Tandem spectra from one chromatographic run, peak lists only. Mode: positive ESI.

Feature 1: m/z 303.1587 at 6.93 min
69.033   36, 149.096   7
151.075   12, 171.080   7
177.054   7, 177.091   8
201.090   6, 215.106   9
215.142   10, 217.122   7
219.101   25, 225.126   8
229.122   7, 239.142   7
243.101   12, 243.137   54
245.116   21, 257.153   19
261.148   19, 285.148   23
285.181   8, 303.160   100

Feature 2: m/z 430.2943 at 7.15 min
83.049   10, 93.069   7
95.049   12, 96.080   79
107.085   7, 109.064   18
109.100   9, 112.075   62
119.085   6, 121.064   8
121.100   6, 123.080   6
124.075   6, 126.090   10
133.041   19, 133.100   6
135.079   7, 135.116   8
252.158   6, 394.275   6
412.285   6, 430.297   100

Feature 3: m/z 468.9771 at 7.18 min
169.013   6, 174.067   13
175.075   5, 176.079   1
186.016   2, 300.971   1
324.062   1, 326.950   1
342.072   1, 468.977   100

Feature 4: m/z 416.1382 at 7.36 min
191.066   4, 211.111   19
217.077   5, 219.056   4
219.092   12, 251.142   8
253.054   4, 259.124   25
267.070   8, 268.169   11
276.151   10, 281.048   4
287.119   18, 295.101   5
304.145   36, 322.155   23
323.095   39, 344.186   3
358.132   10, 380.161   97
384.182   3, 416.136   100

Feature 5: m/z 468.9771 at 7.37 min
169.013   5, 174.067   12
175.075   5, 176.078   1
186.015   2, 300.971   1
324.061   1, 326.950   1
342.072   1, 468.976   100

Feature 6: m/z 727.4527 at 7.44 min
68.099   1, 75.934   1
80.938   4, 81.028   1
82.987   1, 126.104   1
139.147   1, 169.082   1
178.035   1, 197.954   1
212.164   1, 351.825   1
505.557   1, 519.343   1
523.334   5, 524.341   5
597.831   1, 691.434   3
692.434   3, 709.439   18
710.443   18, 727.451   100

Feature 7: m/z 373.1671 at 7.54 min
119.085   9, 133.100   8
135.080   8, 173.132   9
201.127   8, 226.062   8
237.147   8, 295.136   8
295.168   9, 299.127   10
299.160   9, 309.185   9
313.110   8, 313.145   15
313.180   13, 327.160   10
327.196   15, 341.140   11
341.176   9, 355.155   18
355.191   21, 373.164   100

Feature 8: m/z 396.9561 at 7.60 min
109.065   1, 109.101   1
119.086   1, 131.085   1
145.101   1, 151.076   1
157.101   1, 163.111   1
199.111   1, 210.186   1
227.108   1, 241.122   1
270.053   1, 337.146   1
337.182   1, 351.196   1
379.195   2, 379.230   2
379.314   2, 384.001   1
385.006   1, 396.956   100

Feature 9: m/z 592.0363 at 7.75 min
96.080   4, 204.139   2
240.115   3, 258.125   25
260.122   4, 336.130   2
336.175   3, 354.138   7
356.134   3, 372.148   100
373.151   3, 374.145   38
411.981   3, 429.990   4
452.074   3, 454.073   6
510.340   2, 538.051   2
556.071   3, 574.024   7
592.035   54

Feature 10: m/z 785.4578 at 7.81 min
92.046   3, 98.970   3
159.016   3, 181.152   3
219.215   3, 224.922   3
285.290   3, 352.027   3
355.207   3, 492.471   4
513.786   3, 586.382   3
593.081   3, 616.179   3
666.685   3, 707.425   3
725.434   16, 731.778   5
785.455   100

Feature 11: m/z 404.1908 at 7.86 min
91.054   2, 95.049   3
133.028   4, 137.059   100
155.069   5, 159.064   2
165.054   37, 169.085   2
197.081   30, 237.163   3
279.173   4, 298.151   2
326.144   2, 326.182   2
330.136   2, 344.153   5
344.187   5, 354.175   2
358.169   3, 372.182   4
386.200   5, 386.237   3

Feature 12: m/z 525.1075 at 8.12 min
76.982   48, 90.996   52
91.054   51, 93.070   79
105.070   54, 119.086   84
131.085   82, 133.101   100
145.101   76, 157.101   69
161.096   53, 173.096   53
183.116   54, 184.074   77
185.133   70, 211.145   49
230.238   51, 251.143   50
394.126   48, 468.785   51
507.247   52, 510.215   52

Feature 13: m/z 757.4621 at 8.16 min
112.938   1, 121.022   1
163.109   1, 199.881   1
375.141   1, 411.810   1
424.389   1, 661.419   1
679.432   7, 697.439   19
698.437   4, 739.455   7
740.450   2, 757.462   100

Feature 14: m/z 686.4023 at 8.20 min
58.000   3, 66.926   4
70.924   4, 74.955   4
81.030   4, 146.988   4
194.948   4, 298.198   4
298.988   4, 315.678   5
324.798   4, 416.424   5
588.318   5, 632.412   20
634.705   5, 642.419   9
650.424   100, 668.387   8
686.406   73

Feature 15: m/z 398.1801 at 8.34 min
62.999   21, 98.106   22
133.101   25, 189.128   53
217.123   75, 235.133   65
257.840   21, 282.158   38
282.302   22, 286.090   26
296.093   23, 296.134   23
338.145   35, 338.182   66
352.232   24, 366.142   49
366.178   37, 380.192   62
380.228   39, 380.318   53
383.999   100, 385.004   42

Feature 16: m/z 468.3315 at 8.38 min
50.021   2, 52.022   5
52.037   5, 81.070   1
93.069   2, 95.085   1
105.070   1, 107.085   1
121.101   1, 133.101   2
161.096   1, 171.117   1
236.149   3, 244.145   29
245.150   3, 246.142   12
396.141   4, 412.217   1
414.212   3, 449.194   4
450.189   45, 468.330   100

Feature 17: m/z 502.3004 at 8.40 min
95.084   65, 105.069   69
107.084   60, 109.100   47
119.084   76, 123.080   55
133.100   65, 135.079   59
139.074   50, 161.131   55
163.111   73, 179.105   49
184.071   42, 189.089   52
189.127   54, 203.106   60
290.218   58, 440.279   64
466.309   100, 470.212   75
484.237   82, 484.306   60

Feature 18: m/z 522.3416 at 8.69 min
58.038   5, 161.127   1
522.341   100

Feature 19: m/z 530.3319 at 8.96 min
95.085   4, 97.064   2
107.085   3, 115.074   4
119.084   3, 123.116   3
132.065   4, 133.100   3
151.074   3, 151.111   3
159.116   3, 161.096   3
177.091   3, 184.072   4
189.090   3, 200.128   3
270.204   3, 347.258   4
432.346   100, 450.317   14
494.354   4, 527.999   3

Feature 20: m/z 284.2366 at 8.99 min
283.053   1, 283.111   1
284.057   3, 284.118   1
284.162   1, 284.180   1
284.197   1, 284.214   2
284.236   100, 284.292   1
284.327   1

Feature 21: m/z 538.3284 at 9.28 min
97.064   3, 100.111   5
144.102   2, 184.072   3
200.127   6, 254.114   6
399.287   11, 502.258   2
502.350   100, 538.328   84

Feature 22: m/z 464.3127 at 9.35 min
97.064   2, 100.112   2
200.127   4, 254.114   4
325.273   12, 428.336   90
464.312   100

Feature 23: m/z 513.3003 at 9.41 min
95.085   4, 107.086   3
109.065   3, 109.101   3
119.086   3, 133.100   4
139.015   23, 145.101   3
149.096   3, 161.097   3
175.113   3, 177.031   3
184.073   27, 185.076   9
201.035   3, 213.052   9
308.293   6, 313.272   100
433.270   5, 477.263   3
495.271   3, 513.300   34

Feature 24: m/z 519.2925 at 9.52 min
93.069   4, 107.084   4
109.064   4, 109.100   4
119.084   6, 121.064   5
123.079   4, 133.100   8
135.079   4, 145.100   5
149.095   5, 151.111   4
161.095   5, 171.115   5
175.110   5, 213.126   6
393.187   4, 429.260   5
480.370   4, 481.370   6
501.281   11, 519.293   100

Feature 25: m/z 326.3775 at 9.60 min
326.012   2, 326.107   12
326.165   1, 326.182   1
326.222   2, 326.308   1
326.328   2, 326.343   2
326.377   100

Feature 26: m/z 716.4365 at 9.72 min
110.119   100, 146.176   99
199.014   79, 205.233   87
223.104   92, 322.363   92
354.309   83, 469.262   89
498.421   91, 579.024   98
594.573   100

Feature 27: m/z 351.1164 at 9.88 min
133.101   1, 145.101   2
223.111   1, 245.079   4
259.095   5, 267.174   3
274.119   72, 275.123   5
276.125   5, 277.160   2
291.174   2, 333.182   2
351.115   100

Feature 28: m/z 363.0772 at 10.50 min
348.054   1, 363.077   100

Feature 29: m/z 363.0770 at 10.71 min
348.053   1, 363.077   100

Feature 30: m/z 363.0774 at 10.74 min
348.053   1, 363.077   100

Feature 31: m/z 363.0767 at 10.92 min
147.116   1, 303.267   3
331.262   8, 345.313   1
348.053   1, 363.076   100

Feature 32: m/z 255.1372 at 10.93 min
255.022   46, 255.083   6
255.115   11, 255.137   100
255.171   5, 255.206   2

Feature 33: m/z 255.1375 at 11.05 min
254.989   1, 254.998   1
255.022   48, 255.082   6
255.116   12, 255.137   100
255.177   3, 255.209   2

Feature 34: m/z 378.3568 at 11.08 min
52.893   22, 55.954   22
68.030   23, 70.076   24
109.101   26, 141.819   27
147.089   30, 158.855   26
159.085   27, 175.098   27
177.079   42, 192.183   34
248.172   29, 267.120   28
289.170   25, 290.219   100
346.281   27, 360.333   59
362.665   27

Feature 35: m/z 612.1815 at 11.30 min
91.057   44, 114.073   13
167.055   36, 239.094   61
240.094   22, 241.091   31
285.008   17, 287.012   11
288.985   10, 299.060   39
300.061   20, 301.058   37
303.019   12, 305.018   11
355.068   60, 356.069   37
357.066   100, 373.079   16
374.079   11, 375.077   28
417.033   9, 420.992   21

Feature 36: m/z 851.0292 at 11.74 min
54.082   4, 156.821   4
180.919   4, 222.241   4
258.905   5, 277.961   4
328.819   5, 338.192   4
363.916   4, 478.263   4
488.957   7, 490.958   7
505.971   12, 506.967   100
507.974   10, 508.967   72
529.979   23, 531.981   20
595.559   4, 602.193   4
851.024   43

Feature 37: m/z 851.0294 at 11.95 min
488.957   6, 490.954   6
505.967   17, 506.967   100
507.969   13, 508.966   75
528.985   3, 529.983   29
530.986   4, 531.981   22
851.025   51

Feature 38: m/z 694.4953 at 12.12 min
55.029   4, 439.202   9
495.264   96, 551.326   100
607.388   43, 663.450   8

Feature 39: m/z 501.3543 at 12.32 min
63.080   2, 72.985   2
80.947   5, 108.118   2
112.035   2, 119.893   2
135.888   3, 140.083   3
142.937   3, 165.198   3
178.989   2, 201.207   2
226.071   2, 227.785   2
229.214   3, 236.896   2
271.871   2, 339.727   2
385.176   12, 465.191   3
465.253   3, 501.354   100

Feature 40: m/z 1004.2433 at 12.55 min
60.924   3, 88.871   4
94.984   4, 157.803   5
167.201   4, 224.862   4
471.100   4, 490.849   4
523.571   4, 619.871   4
657.217   4, 713.563   4
728.835   4, 795.993   4
1004.241   100

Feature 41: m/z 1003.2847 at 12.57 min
56.940   68, 67.056   73
70.101   74, 87.931   74
93.099   71, 100.935   90
112.988   77, 122.949   76
139.906   85, 179.210   78
225.848   100, 320.284   88
351.790   88, 493.163   99
635.935   80, 657.955   78
717.249   77

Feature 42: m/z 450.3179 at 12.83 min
50.035   4, 60.010   3
76.021   3, 123.919   3
133.133   3, 142.094   3
180.782   3, 192.886   3
195.821   3, 199.972   3
240.729   3, 244.921   3
244.989   3, 333.733   3
358.307   17, 360.322   100
376.319   4, 376.965   3
390.167   3, 404.313   11
435.750   3, 450.317   95

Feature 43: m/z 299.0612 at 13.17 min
51.014   4, 61.983   3
62.036   4, 91.859   4
118.045   4, 282.278   100

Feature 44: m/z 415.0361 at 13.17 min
59.988   3, 91.057   43
114.073   18, 119.085   19
127.897   3, 129.911   3
139.000   4, 152.039   4
176.928   3, 211.122   3
326.967   9, 336.391   3
338.343   3, 344.975   100
362.985   10, 363.353   3
367.991   15, 391.853   3
415.033   32

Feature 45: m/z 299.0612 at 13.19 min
60.002   3, 83.013   4
85.044   4, 125.884   4
142.977   4, 163.000   4
165.072   4, 167.855   4
197.823   4, 201.102   4
214.222   4, 253.885   3
282.278   100, 297.279   4

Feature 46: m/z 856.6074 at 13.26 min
54.920   3, 84.981   3
90.052   4, 100.111   3
132.822   3, 133.962   3
144.101   6, 147.866   4
229.144   3, 350.077   4
399.711   3, 528.366   22
546.375   23, 610.982   3
624.661   4, 689.729   4
723.616   3, 771.563   4
773.101   4, 787.164   4
856.606   100

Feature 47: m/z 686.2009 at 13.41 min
91.057   40, 114.073   17
167.055   41, 225.042   26
226.043   8, 227.040   9
239.094   46, 240.095   16
241.091   18, 285.009   9
299.061   20, 300.062   9
301.058   13, 355.068   26
356.069   13, 357.067   28
359.027   86, 360.028   54
361.025   100, 375.076   9
420.990   10, 431.086   14

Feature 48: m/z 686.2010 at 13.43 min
91.057   40, 114.073   12
167.055   39, 225.042   24
226.043   8, 227.040   7
239.094   49, 240.095   16
241.091   18, 285.008   9
299.061   23, 300.061   8
301.058   17, 355.069   25
356.070   16, 357.067   28
359.027   87, 360.028   51
361.025   100, 375.078   8
420.992   10, 431.086   13

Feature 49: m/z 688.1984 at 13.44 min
91.057   38, 93.054   9
114.073   12, 167.055   28
169.051   11, 225.042   14
227.041   14, 239.094   26
240.094   12, 241.091   30
299.059   10, 301.059   19
355.069   9, 357.067   26
358.066   13, 359.030   29
359.069   12, 360.028   30
361.025   100, 362.026   38
363.023   38, 431.084   10

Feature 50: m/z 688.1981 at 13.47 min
91.057   37, 114.073   11
167.055   28, 168.054   9
169.051   12, 225.042   14
227.039   11, 239.094   32
240.094   16, 241.091   28
299.061   9, 301.058   19
355.070   9, 356.069   9
357.066   24, 358.066   11
359.026   30, 359.065   13
360.027   33, 361.025   100
362.024   42, 363.022   41

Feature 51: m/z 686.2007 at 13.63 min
91.057   40, 114.073   15
167.054   36, 225.043   23
226.043   9, 227.021   10
239.094   46, 240.094   20
241.091   18, 285.009   9
299.060   15, 300.063   13
301.059   13, 355.067   21
356.071   14, 357.067   26
359.027   81, 360.027   46
361.024   100, 375.080   11
420.995   9, 431.087   10

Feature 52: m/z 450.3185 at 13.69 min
50.035   5, 64.977   3
68.033   3, 109.104   3
152.035   3, 178.020   2
185.041   3, 225.099   3
280.152   3, 324.358   3
358.305   17, 360.322   99
404.313   9, 418.707   3
431.812   4, 440.775   3
450.317   100

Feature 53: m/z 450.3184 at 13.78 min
127.987   3, 150.855   2
152.865   2, 159.115   3
182.226   3, 266.327   3
358.307   21, 360.322   100
367.053   3, 376.318   3
404.315   9, 450.317   98

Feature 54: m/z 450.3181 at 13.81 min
50.035   6, 64.093   2
64.096   2, 69.917   2
81.892   2, 102.125   2
121.156   2, 174.964   3
192.000   2, 265.058   2
307.780   2, 358.307   18
360.322   100, 365.847   2
394.365   2, 404.310   10
427.652   3, 450.316   84

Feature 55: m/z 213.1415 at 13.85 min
54.923   1, 103.856   1
119.983   1, 129.048   1
145.042   8, 164.091   1
195.130   8, 197.109   4
213.141   100

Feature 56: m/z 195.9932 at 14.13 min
73.874   4, 94.923   4
102.948   5, 119.950   6
125.964   9, 136.039   8
142.966   7, 143.974   6
149.961   14, 153.041   3
154.050   7, 159.968   7
164.070   4, 166.990   6
172.210   4, 172.977   30
178.120   4, 181.003   4
181.101   4, 190.926   9
190.964   4, 190.987   100

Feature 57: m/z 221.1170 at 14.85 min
119.085   5, 133.064   5
137.059   6, 147.080   8
147.116   5, 151.075   5
161.059   12, 161.095   18
163.075   5, 165.090   5
175.074   10, 175.111   14
177.090   5, 179.069   6
179.106   11, 189.090   5
193.085   7, 193.122   10
203.069   12, 203.106   16
215.049   5, 221.114   100

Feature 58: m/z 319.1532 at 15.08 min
161.095   12, 173.096   11
199.111   11, 227.070   9
227.142   10, 231.100   9
231.138   10, 241.121   15
245.079   11, 245.115   21
245.153   15, 255.101   11
255.136   16, 259.095   16
259.132   17, 273.112   18
273.147   29, 283.133   12
301.108   19, 301.143   39
301.179   16, 319.155   100

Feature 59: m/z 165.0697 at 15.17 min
109.064   1, 119.085   1
123.043   1, 123.080   2
137.059   2, 137.095   2
141.064   1, 147.044   1
147.080   2, 165.069   100

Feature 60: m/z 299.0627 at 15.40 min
65.922   39, 77.967   36
88.914   39, 97.063   61
183.115   47, 193.085   40
197.130   63, 211.111   67
225.090   43, 225.126   69
227.106   70, 239.106   81
239.143   67, 241.121   48
253.085   67, 253.121   100
255.100   39, 271.131   77
271.168   70, 281.115   84
281.153   72

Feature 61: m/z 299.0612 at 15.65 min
130.959   35, 131.094   39
135.044   37, 183.116   56
185.096   53, 199.110   35
201.090   39, 211.110   68
225.128   57, 239.142   64
243.139   57, 253.085   86
253.122   100, 253.160   47
257.081   49, 257.116   53
271.096   36, 271.132   62
281.117   67, 281.154   55
281.193   35, 299.058   43

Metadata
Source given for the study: environmental samples
MS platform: LTQ Orbitrap Elite
Method: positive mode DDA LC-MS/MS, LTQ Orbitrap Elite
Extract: PPL solid-phase extraction
Setting: coastal pier, diel sampling
Material: seawater dissolved organic matter
Project: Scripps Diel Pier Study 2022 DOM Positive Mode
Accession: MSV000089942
